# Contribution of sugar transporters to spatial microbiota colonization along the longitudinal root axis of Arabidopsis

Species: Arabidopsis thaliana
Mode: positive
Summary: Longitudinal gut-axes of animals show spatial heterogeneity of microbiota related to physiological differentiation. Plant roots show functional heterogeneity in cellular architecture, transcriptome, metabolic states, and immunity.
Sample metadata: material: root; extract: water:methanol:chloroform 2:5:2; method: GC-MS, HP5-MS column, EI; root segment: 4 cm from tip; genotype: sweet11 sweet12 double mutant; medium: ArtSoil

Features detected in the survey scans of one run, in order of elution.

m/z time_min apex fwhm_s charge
83.0 16.45 1.7e3 3 -
290.1 16.48 2.1e3 2 -
221.0 16.56 3.5e3 2 1
126.0 16.59 4.6e3 2 -
139.1 16.59 2.9e3 2 1
97.0 16.59 2.8e3 2 -
111.0 16.59 1.8e3 2 -
229.1 16.59 1.8e3 2 -
83.0 16.59 1.7e3 2 -
204.0 16.59 1.5e3 2 -
157.1 16.60 6.6e3 2 1
155.1 16.60 2.9e3 2 -
205.0 16.60 2.5e3 4 -
319.1 16.64 4.4e3 2 1
221.1 16.68 1.3e4 2 -
281.0 16.68 6.4e3 2 1
295.1 16.68 6.3e3 2 1
223.0 16.68 2.1e3 2 -
341.0 16.68 1.8e3 2 -
369.1 16.68 4.0e3 2 1
222.0 16.68 3.4e3 2 -
355.0 16.68 2.2e3 3 -
135.0 16.69 2.3e3 2 -
108.0 16.69 1.5e3 2 -
229.1 16.69 3.5e3 2 1
111.1 16.69 3.2e3 3 -
126.0 16.70 5.6e3 3 -
201.1 16.70 1.7e3 2 -
157.1 16.70 9.2e3 3 1
139.1 16.70 4.3e3 3 1
97.1 16.70 4.0e3 3 -
155.0 16.70 3.9e3 3 -
88.0 16.70 2.6e3 2 -
247.1 16.70 1.7e3 2 1
231.1 16.70 1.6e3 2 -
113.0 16.70 1.5e3 2 -
125.1 16.70 1.5e3 3 -
83.1 16.70 2.7e3 3 -
101.0 16.70 2.4e3 2 -
143.0 16.70 2.1e3 3 -
218.0 16.76 1.9e3 4 -
221.1 16.78 4.7e3 2 1
295.0 16.78 1.5e3 2 -
299.2 16.82 1.8e3 1 1
231.1 16.86 1.5e3 2 -
157.1 16.86 7.5e3 2 1
109.1 16.86 6.5e3 2 -
123.1 16.86 3.7e3 2 -
111.1 16.86 3.5e3 3 -
201.0 16.86 2.2e3 2 -
81.1 16.86 1.2e4 2 -
67.1 16.86 1.1e4 2 -
262.2 16.86 1.1e4 1 1
96.1 16.86 8.2e3 4 -
82.1 16.86 7.0e3 2 -
150.1 16.86 6.3e3 2 -
135.1 16.86 6.1e3 2 -
97.1 16.86 5.9e3 4 -
110.1 16.86 5.8e3 2 -
121.1 16.86 5.7e3 2 -
178.1 16.86 5.6e3 1 -
83.1 16.86 4.8e3 5 -
68.0 16.86 4.7e3 2 -
94.1 16.86 4.3e3 2 -
136.0 16.86 4.2e3 2 -
220.2 16.86 3.6e3 2 -
164.1 16.86 3.5e3 2 -
155.0 16.86 3.5e3 2 -
139.1 16.86 3.0e3 2 -
137.1 16.86 3.0e3 1 -
124.1 16.86 2.9e3 2 -
163.0 16.86 2.5e3 2 -
187.0 16.86 2.3e3 1 -
151.1 16.86 1.8e3 5 -
179.1 16.86 1.8e3 2 -
215.1 16.86 1.7e3 2 -
125.0 16.86 1.6e3 3 -
352.2 16.86 1.5e3 2 -
80.0 16.87 5.5e3 2 -
122.1 16.87 3.3e3 2 -
229.1 16.87 3.2e3 2 -
173.1 16.87 2.6e3 2 -
138.1 16.87 2.3e3 2 -
199.1 16.87 2.3e3 1 -
165.0 16.87 1.5e3 4 -
129.0 16.89 1.5e4 5 -
145.0 16.89 9.0e3 5 -
132.0 16.89 4.7e3 5 -
84.1 16.89 4.1e3 2 -
169.0 16.89 1.6e3 4 -
222.2 16.89 4.8e3 2 1
264.2 16.89 4.2e3 2 1
98.1 16.89 4.2e3 2 -
199.1 16.89 4.1e3 2 -
185.0 16.89 3.2e3 2 -
116.0 16.89 2.5e3 4 -
146.1 16.89 2.2e3 6 -
152.1 16.89 2.1e3 3 -
70.0 16.89 1.6e3 6 -
180.1 16.90 2.7e3 2 -
